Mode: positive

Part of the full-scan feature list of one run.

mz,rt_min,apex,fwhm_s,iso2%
213.119,1.89,7.1e0,5,-
152.059,1.91,5.2e1,4,-
170.047,1.93,2.4e1,3,-
636.039,1.96,8.1e0,6,-
357.193,1.96,6.1e0,2,-
142.960,1.97,8.1e0,4,-
186.955,1.98,2.5e1,12,-
130.047,1.99,6.1e0,4,-
130.971,2.00,4.2e1,29,-
241.151,2.00,2.1e1,3,-
111.023,2.01,1.2e1,3,-
116.074,2.03,2.1e1,4,-
141.962,2.05,4.2e1,3,-
114.973,2.06,1.2e1,3,-
193.918,2.08,6.1e0,6,-
154.961,2.09,6.1e0,3,-
259.064,2.09,6.1e0,2,-
100.512,2.10,6.4e0,9,-
114.978,2.11,1.3e1,5,-
130.013,2.11,1.2e1,8,-
128.953,2.13,3.5e1,8,-
102.022,2.13,1.5e1,7,-
123.045,2.17,7.1e0,4,-
568.109,2.19,2.8e1,4,-
145.935,2.19,1.2e1,8,-
202.945,2.19,1.1e1,4,-
154.982,2.21,1.0e1,7,-
111.025,2.23,1.3e1,8,-
112.020,2.23,7.1e0,7,-
169.980,2.23,5.3e0,3,-
130.011,2.25,1.5e1,9,-
131.969,2.25,5.9e0,4,-
141.961,2.26,4.9e1,5,-
151.091,2.27,8.1e0,3,-
358.197,2.27,7.1e0,3,-
114.975,2.27,1.8e1,7,-
166.072,2.27,6.1e0,3,-
128.957,2.29,4.3e1,35,-
112.962,2.33,1.3e1,6,-
139.039,2.34,8.1e0,5,-
158.006,2.37,3.3e1,22,-
111.027,2.38,1.7e1,4,-
112.968,2.38,1.1e1,4,-
162.028,2.38,7.1e0,4,-
114.975,2.38,1.9e1,4,-
143.957,2.39,5.3e0,5,-
179.047,2.40,1.4e1,8,-
112.019,2.40,7.1e0,5,-
459.184,2.41,9.7e0,6,-
116.076,2.41,5.1e0,5,-
305.109,2.43,3.1e1,3,-
328.186,2.43,1.8e1,3,-
102.095,2.43,6.1e0,7,-
102.021,2.44,1.3e1,6,-
186.956,2.44,2.4e1,10,-
110.022,2.44,9.1e0,8,-
115.978,2.44,9.1e0,3,-
117.941,2.49,1.2e1,8,-
111.024,2.49,2.0e1,6,-
143.043,2.49,7.1e0,5,-
116.075,2.50,1.9e1,2,-
130.971,2.51,5.8e1,30,-
186.953,2.51,2.7e1,11,-
100.515,2.52,7.3e0,7,-
128.955,2.53,4.5e1,9,-
130.009,2.53,8.1e0,3,-
140.962,2.53,6.1e0,4,-
150.060,2.54,6.1e0,4,-
131.053,2.55,4.1e1,3,-
112.961,2.55,1.2e1,6,-
112.016,2.55,8.1e0,5,-
103.059,2.55,1.7e1,4,-
102.022,2.56,1.4e1,5,-
114.973,2.56,1.3e1,9,-
398.133,2.58,1.1e1,5,-
102.017,2.59,1.5e1,5,-
311.109,2.60,2.5e1,3,-
149.957,2.60,5.5e0,6,-
338.093,2.61,2.1e1,5,-
115.967,2.63,1.4e1,13,-
111.982,2.63,1.3e1,7,-
143.958,2.63,6.3e0,3,-
149.026,2.63,6.1e0,6,-
384.095,2.65,4.0e1,4,-
111.024,2.69,2.4e1,15,-
165.055,2.69,9.4e0,4,-
156.960,2.69,6.1e0,4,-
116.974,2.70,6.1e0,5,-
221.114,2.71,2.4e1,3,-
102.020,2.71,1.5e1,5,-
154.972,2.71,1.1e1,4,-
404.128,2.71,3.4e1,5,-
422.136,2.72,1.4e1,3,-
102.099,2.72,6.1e0,3,-
143.966,2.73,1.0e1,4,-
186.956,2.74,2.8e1,15,-
102.018,2.74,1.5e1,7,-
100.514,2.74,1.0e1,7,-
130.015,2.75,1.6e1,4,-
158.084,2.75,1.2e1,6,-
260.156,2.78,2.5e1,3,-
243.136,2.78,1.6e1,2,-
182.974,2.79,1.3e1,3,-
130.012,2.80,2.0e1,5,-
130.970,2.81,5.1e1,16,-
156.063,2.81,8.1e0,2,-
114.975,2.82,1.4e1,6,-
142.960,2.82,6.8e0,6,-
110.023,2.85,1.0e1,9,-
113.970,2.86,5.7e1,15,-
203.138,2.86,4.9e1,3,-
259.040,2.86,2.8e1,2,-
130.015,2.86,1.4e1,4,-
102.099,2.86,8.6e0,4,-
158.006,2.87,3.6e1,4,-
182.953,2.88,7.1e0,3,-
115.972,2.89,1.3e1,6,-
128.953,2.93,4.1e1,4,-
112.964,2.93,1.2e1,8,-
342.199,2.93,5.5e1,2,-
158.002,2.93,3.6e1,5,-
335.098,2.93,1.6e1,3,-
168.067,2.93,9.1e0,3,-
112.024,2.93,7.1e0,3,-
149.948,2.94,6.1e0,5,-
128.958,2.96,3.9e1,3,-
159.975,2.96,6.6e0,5,-
156.964,2.97,8.1e0,5,-
143.958,3.00,9.3e0,5,-
112.963,3.01,1.5e1,6,-
100.511,3.01,8.1e0,12,-
158.005,3.02,3.8e1,5,-
110.022,3.02,1.2e1,7,-
130.013,3.03,1.5e1,7,-
142.966,3.03,7.1e0,4,-
110.028,3.03,7.0e0,5,-
302.194,3.04,9.1e0,4,-
128.957,3.06,3.9e1,8,-
111.985,3.06,1.0e1,7,-
115.969,3.06,9.1e0,6,-
206.045,3.07,1.3e1,3,-
208.944,3.07,8.9e0,5,-
113.967,3.08,5.9e1,5,-
231.162,3.09,2.9e1,3,-
235.140,3.09,4.0e1,3,-
229.153,3.10,2.9e1,3,-
111.990,3.10,1.3e1,5,-
114.973,3.10,1.2e1,3,-
100.516,3.10,6.1e0,5,-
171.997,3.11,7.1e0,5,-
115.967,3.12,1.4e1,4,-
157.083,3.13,7.1e0,5,-
449.173,3.14,5.7e1,3,-
116.076,3.15,6.7e0,6,-
186.960,3.15,2.4e1,7,-
114.977,3.16,1.3e1,4,-
112.959,3.16,1.2e1,8,-
154.999,3.16,1.0e1,5,-
117.943,3.17,1.0e1,4,-
110.022,3.17,1.0e1,2,-
141.963,3.20,4.5e1,23,-
130.068,3.20,1.3e1,3,-
209.090,3.20,1.2e1,3,-
102.019,3.22,2.0e1,19,-
483.003,3.22,2.0e1,3,-
156.967,3.24,8.1e0,3,-
184.987,3.24,6.1e0,3,-
112.018,3.25,1.2e1,4,-
145.931,3.26,1.4e1,8,-
159.967,3.29,9.1e0,6,-
342.204,3.29,7.1e0,2,-
359.215,3.30,4.2e1,3,-
117.939,3.30,6.3e0,8,-
143.039,3.32,7.1e0,4,-
158.006,3.33,3.5e1,15,-
112.022,3.34,8.1e0,4,-
102.021,3.37,1.6e1,8,-
126.960,3.37,5.7e0,6,-
389.222,3.40,1.4e1,2,-
100.513,3.40,8.1e0,3,-
111.993,3.42,1.5e1,6,-
158.005,3.42,4.1e1,12,-
115.970,3.42,1.3e1,7,-
169.977,3.42,9.1e0,3,-
100.511,3.42,7.1e0,11,-
141.960,3.43,3.6e1,6,-
128.956,3.44,4.6e1,11,-
147.048,3.45,2.9e1,6,-
110.023,3.45,1.5e1,9,-
114.975,3.47,1.1e1,3,-
130.970,3.48,5.5e1,43,-
102.097,3.48,7.1e0,4,-
145.931,3.49,1.4e1,6,-
114.972,3.51,1.3e1,6,-
143.965,3.51,8.1e0,3,-
112.967,3.52,1.5e1,5,-
169.966,3.53,9.0e0,4,-
130.012,3.55,1.3e1,7,-
130.009,3.58,8.1e0,3,-
171.996,3.59,8.1e0,3,-
